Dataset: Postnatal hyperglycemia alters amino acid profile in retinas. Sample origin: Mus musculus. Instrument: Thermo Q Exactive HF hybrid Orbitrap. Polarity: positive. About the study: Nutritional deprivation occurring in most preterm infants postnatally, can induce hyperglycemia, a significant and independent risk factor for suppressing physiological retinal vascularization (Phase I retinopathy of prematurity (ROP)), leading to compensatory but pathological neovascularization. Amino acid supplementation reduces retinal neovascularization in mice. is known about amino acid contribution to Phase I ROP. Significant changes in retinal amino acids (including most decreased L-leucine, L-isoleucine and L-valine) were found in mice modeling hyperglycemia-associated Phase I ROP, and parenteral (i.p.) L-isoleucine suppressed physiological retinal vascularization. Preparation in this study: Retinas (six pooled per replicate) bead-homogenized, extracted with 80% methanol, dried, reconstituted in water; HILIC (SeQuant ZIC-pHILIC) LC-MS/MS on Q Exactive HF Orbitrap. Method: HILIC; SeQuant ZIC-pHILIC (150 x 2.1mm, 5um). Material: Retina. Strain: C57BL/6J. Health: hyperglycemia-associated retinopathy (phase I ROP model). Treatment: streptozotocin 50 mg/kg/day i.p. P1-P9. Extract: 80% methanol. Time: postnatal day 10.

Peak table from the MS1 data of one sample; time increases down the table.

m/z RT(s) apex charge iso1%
349.6971 486 4.6e4 - -
143.0340 486 4.5e4 - -
170.0599 488 3.2e5 1 16
160.1080 488 2.9e5 - -
87.0269 488 2.5e5 - -
218.1133 488 2.0e5 - -
391.1261 488 1.5e5 - -
155.0749 488 1.4e5 - -
133.0601 488 1.3e5 - -
160.0755 488 1.0e5 - -
250.0506 488 9.9e4 - -
86.0607 488 9.4e4 - -
157.0785 488 8.8e4 - -
246.1233 488 8.5e4 - -
91.0548 488 8.3e4 - -
108.0482 488 7.0e4 - -
130.9666 488 6.7e4 - -
351.1660 488 6.0e4 - -
333.1402 488 5.2e4 - -
367.1970 488 4.8e4 - -
194.1174 488 4.2e4 - -
151.0956 488 4.2e4 - -
208.0810 488 4.0e4 - -
170.9695 489 1.2e5 - -
200.1760 489 8.7e4 - -
149.9923 489 8.0e4 - -
336.0872 489 7.6e4 - -
295.1284 491 4.1e5 1 14
191.0547 491 3.1e5 - -
228.0977 491 1.1e5 - -
212.1516 491 8.4e4 - -
178.0861 491 5.8e4 - -
248.0949 491 4.6e4 - -
236.0726 491 4.6e4 - -
188.0246 492 3.0e5 - -
209.0183 492 2.9e5 - -
174.1488 492 2.4e5 1 9
275.1598 492 8.3e4 - -
876.1184 492 5.4e4 - -
154.0262 492 4.4e4 - -
213.0939 492 4.4e4 - -
113.0002 493 2.8e5 - -
205.1481 493 1.5e5 - -
120.0658 493 1.5e5 - -
100.0511 493 8.9e4 - -
233.9146 493 8.0e4 - -
231.0002 493 7.9e4 - -
147.9839 493 4.4e4 - -
448.1827 495 3.8e5 1 23
227.1136 496 1.8e5 - -
470.1646 496 1.2e5 - -
385.2556 496 5.5e4 - -
193.0950 496 4.9e4 - -
174.1278 496 4.0e4 - -
111.0558 498 4.0e5 - -
282.0484 498 3.3e5 1 10
477.1627 498 2.8e5 1 19
244.0231 498 2.2e5 - -
239.1387 498 2.0e5 - -
338.3414 498 1.4e5 - -
492.1464 498 1.1e5 1 23
421.1498 498 9.9e4 - -
158.0577 498 5.0e4 - -
265.9952 498 4.7e4 - -
421.7218 498 4.3e4 - -
166.0862 499 3.8e5 - -
268.1036 499 3.7e5 - -
123.0555 499 2.5e5 - -
512.1740 499 2.1e5 1 22
205.1259 499 2.0e5 - -
534.1556 499 1.7e5 1 22
173.0420 499 9.9e4 - -
205.1518 499 9.2e4 - -
235.9127 499 7.8e4 - -
199.0634 499 6.8e4 - -
102.0667 499 5.5e4 - -
220.1177 499 5.0e4 - -
98.0718 499 4.9e4 - -
128.0707 499 4.2e4 - -
244.1605 500 2.2e5 - -
136.0618 500 9.8e4 - -
266.1515 500 4.8e4 - -
246.1577 500 4.2e4 - -
876.3187 500 4.0e4 - -
188.1108 502 1.8e5 - -
348.0660 502 1.1e5 - -
591.1523 502 5.3e4 - -
120.1022 503 3.6e5 - -
194.0480 503 3.2e5 - -
113.0479 503 1.8e5 - -
455.1806 503 1.8e5 1 22
192.0501 503 1.7e5 - -
94.0406 503 1.0e5 - -
152.0236 503 6.8e4 - -
212.0404 503 5.6e4 - -
284.1602 503 5.5e4 - -
210.0606 503 4.6e4 - -
288.0564 504 2.5e5 1 9
267.0715 504 5.7e4 - -
95.0246 504 4.8e4 - -
